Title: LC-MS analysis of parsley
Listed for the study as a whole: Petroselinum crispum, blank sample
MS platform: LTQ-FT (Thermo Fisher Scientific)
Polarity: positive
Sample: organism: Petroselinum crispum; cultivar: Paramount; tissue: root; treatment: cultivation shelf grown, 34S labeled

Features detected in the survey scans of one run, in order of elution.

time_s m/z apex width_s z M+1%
3191 873.2995 1.2e5 20 1 44
3193 673.2557 1.6e5 15 1 29
3208 805.2216 1.6e5 17 1 33
3211 501.1453 1.5e6 17 1 19
3211 439.3576 6.9e5 12 1 30
3211 431.1712 3.4e5 20 2 37
3211 957.5099 2.4e5 15 1 43
3211 663.2004 1.5e5 12 1 16
3211 633.4020 1.3e5 12 1 32
3213 1119.5636 2.8e5 12 1 68
3213 1136.5901 2.4e5 17 1 56
3213 1120.0655 1.5e5 12 2 126
3223 807.2360 5.1e5 15 1 39
3248 680.3138 3.9e5 15 1 33
3256 438.1607 2.3e5 27 2 40
3258 744.2814 7.4e5 15 1 34
3261 776.3089 3.0e5 15 1 35
3261 804.3142 1.9e5 15 1 33
3266 536.4165 3.5e5 12 1 29
3275 818.2965 1.6e5 20 1 28
3277 568.2474 7.8e6 15 1 27
3277 566.2549 5.3e5 15 1 28
3279 732.3328 1.5e5 18 1 24
3281 431.1718 2.0e5 18 2 37
3293 744.2808 2.5e6 12 1 36
3293 742.2883 2.0e5 12 1 34
3301 747.2520 2.0e5 15 1 39
3306 517.3033 1.3e5 15 1 25
3316 680.3141 1.8e5 13 1 28
3319 857.3039 2.1e5 23 1 46
3327 552.2550 1.7e5 18 1 25
3339 831.2362 2.1e5 15 1 42
3345 584.2454 1.3e5 18 1 25
3347 517.3032 1.6e5 15 1 26
3350 802.2987 2.0e5 18 1 35
3365 728.2880 1.5e5 13 1 31
3368 804.3115 2.7e5 31 1 38
3368 479.1557 2.0e5 18 1 22
3376 774.2945 1.4e5 77 1 30
3383 802.2975 1.3e6 15 1 39
3383 800.3048 2.3e5 15 1 38
3383 439.3582 2.1e5 15 1 29
3391 760.2789 2.1e5 18 1 34
3393 618.2874 1.6e5 26 1 27
3407 833.2519 3.1e5 18 1 42
3407 584.2818 1.2e5 13 1 23
3409 744.2811 6.3e5 21 1 36
3420 728.2877 1.8e5 23 1 32
3422 437.2652 1.6e5 18 1 21
3430 377.2801 3.2e5 13 1 20
3443 357.6634 2.0e5 15 2 33
3447 802.2952 3.0e6 14 1 40
3447 800.3041 5.4e5 14 1 39
3447 392.6475 2.7e5 14 2 38
3462 728.2876 2.3e5 13 1 33
3462 600.2763 2.2e5 18 1 29
3467 742.2662 6.8e5 25 1 36
3470 584.2455 1.3e5 25 1 24
3477 470.2754 6.1e5 15 1 25
3485 626.2555 3.6e5 15 1 30
3485 468.2604 1.8e5 20 1 23
3487 604.2717 2.5e5 25 1 28
3490 776.3090 3.2e5 17 1 37
3492 568.2494 8.2e5 15 1 29
3495 745.2762 8.8e5 15 1 35
3495 743.2814 1.3e5 13 1 45
3500 802.2974 7.1e5 18 1 39
3505 786.3037 1.4e5 16 1 35
3528 468.2585 2.8e6 15 1 23
3536 726.2718 3.9e5 12 1 34
3538 768.3296 8.4e5 15 1 39
3548 600.2761 8.5e5 14 1 30
3552 552.2527 3.7e6 14 1 27
3552 550.2600 2.7e5 14 1 28
3557 584.2457 2.0e5 46 1 26
3575 728.2870 2.1e5 16 1 35
3580 786.3019 6.3e5 16 1 38
3580 570.2654 1.6e5 18 1 26
3591 584.2447 4.7e5 26 1 29
3596 802.2977 4.7e5 18 1 38
3596 436.2340 1.6e5 13 1 21
3601 568.2498 3.3e5 21 1 27
3604 566.2341 3.2e5 18 1 28
3606 639.2876 1.7e5 13 1 28
3609 600.2761 3.0e5 15 1 30
3614 570.2644 6.9e5 16 1 29
3633 790.3240 6.6e5 19 1 38
3633 786.3041 1.5e5 16 1 35
3638 628.2708 4.5e5 18 1 30
3638 439.2810 1.3e5 16 1 21
3646 802.2970 4.3e5 18 1 38
3664 584.2445 3.2e5 18 1 29
3674 453.2596 1.2e6 18 1 26
3674 729.2824 1.6e5 16 - -
3682 730.3026 3.0e5 18 1 33
3685 640.2706 6.8e5 15 1 32
3692 672.2978 1.5e5 15 1 32
3700 628.2713 7.1e5 15 1 31
3707 802.3024 1.5e6 15 1 39
3707 800.3090 2.4e5 13 1 33
3709 642.2913 2.2e5 20 1 24
3715 566.2555 3.5e6 18 1 29
3715 113.6527 4.0e5 11 - -
3715 113.6927 1.7e5 11 - -
3715 564.2071 1.6e5 14 1 8
3715 572.3480 1.4e5 14 1 8
3715 283.8742 1.3e5 11 1 25
3717 568.2485 7.5e7 16 1 26
3717 1135.5098 1.8e6 13 1 60
3717 189.3089 3.9e5 13 3 43
3717 113.6126 2.1e5 13 - -
3717 113.7732 1.9e5 11 - -
3717 189.1977 1.9e5 13 3 52
3717 571.2743 1.8e5 13 - -
3717 572.2822 1.3e5 13 - -
3717 284.3840 1.3e5 13 2 23
3717 565.2543 1.3e5 13 - -
3717 113.5730 1.2e5 6 - -
3717 189.8666 1.2e5 13 - -
3719 567.2493 3.9e6 9 - -
3719 189.5320 3.3e6 9 - -
3719 189.3096 1.8e6 9 - -
3719 189.6435 1.6e6 9 - -
3719 113.6529 1.3e6 11 - -
3719 113.6929 1.3e6 11 - -
3719 189.1986 5.4e5 9 3 18
3719 113.7330 4.9e5 11 - -
3719 565.2622 3.4e5 11 1 36
3719 378.9422 3.1e5 9 3 35
3719 284.3760 3.0e5 11 - -
3719 105.5840 2.9e5 6 - -
3719 284.3800 2.7e5 9 2 17
3719 142.1274 2.3e5 6 - -
3719 105.6186 2.1e5 9 - -
3719 113.5727 2.1e5 9 - -
3719 283.8773 2.1e5 13 1 22
3719 142.1284 2.0e5 9 - -
3719 227.3060 1.9e5 9 - -
3719 378.8317 1.9e5 9 1 31
3719 1139.5283 1.9e5 9 1 61
3719 1131.5236 1.9e5 9 - -
3719 283.8793 1.8e5 13 1 25
3719 227.4266 1.8e5 9 - -
3719 379.3885 1.8e5 9 - -
3719 105.5494 1.7e5 9 - -
3719 105.6532 1.7e5 9 - -
3719 105.6878 1.6e5 9 - -
3726 786.3094 1.3e6 14 1 40
3727 784.3157 2.1e5 12 1 29
3729 584.2854 3.0e5 14 1 28
3743 262.2169 3.3e5 17 1 16
3748 610.2600 7.0e5 18 1 31
3766 600.2754 8.3e5 13 1 28
3777 786.3017 1.6e6 18 1 40
3777 784.3089 2.7e5 15 1 37
3779 511.2283 3.8e5 15 1 25
3787 674.3139 1.7e5 16 1 32
3792 745.2769 2.1e5 18 1 35
3797 729.2810 5.0e5 18 1 36
3802 584.2806 6.2e5 16 1 30
3810 568.2487 9.4e5 16 1 29
3840 626.2916 1.7e5 16 1 30
3850 786.3022 8.5e5 18 1 38
3850 572.2808 4.8e5 16 1 27
3850 784.3086 1.4e5 18 1 36
3861 610.2600 7.3e5 17 1 30
3861 729.2814 4.3e5 15 1 35
3863 382.1852 4.1e5 15 1 20
3865 316.2851 3.0e5 15 1 23
3870 501.1452 7.8e5 18 1 20
3870 974.5344 2.2e5 18 1 55
3870 439.3578 2.2e5 18 1 29
3894 570.2649 3.2e5 16 1 28
3897 552.2546 2.6e5 19 1 29
3897 598.2606 1.9e5 22 1 27
3911 610.2597 2.0e5 16 1 30
3913 608.2443 6.4e5 22 1 31
3916 568.2496 2.7e5 22 1 27
3947 672.2965 8.2e5 19 1 34
3954 752.3341 1.1e6 18 1 39
3954 376.6709 2.5e5 18 2 33
3960 667.2402 1.4e5 16 1 36
3973 385.3216 2.6e5 16 1 25
3976 568.2496 1.9e5 46 1 27
3981 608.2440 6.9e5 19 1 32
4002 538.2386 1.8e5 16 1 26
4019 740.2872 1.4e5 16 1 35
4032 636.3100 3.4e6 18 1 36
4032 634.3171 2.7e5 18 1 36
4050 623.2907 2.7e5 18 1 30
4060 217.0496 1.6e5 25 1 10
4068 577.2389 4.7e5 15 1 29
4068 593.2344 1.3e5 21 1 26
4089 627.2222 8.0e5 19 1 39
4118 552.2525 6.7e6 17 1 28
4118 550.2615 4.7e5 17 1 28
4127 672.2995 2.0e5 15 1 33
4132 579.2563 2.5e5 18 1 30
4140 624.2756 9.1e5 16 1 33
4151 554.2697 1.2e6 18 1 30
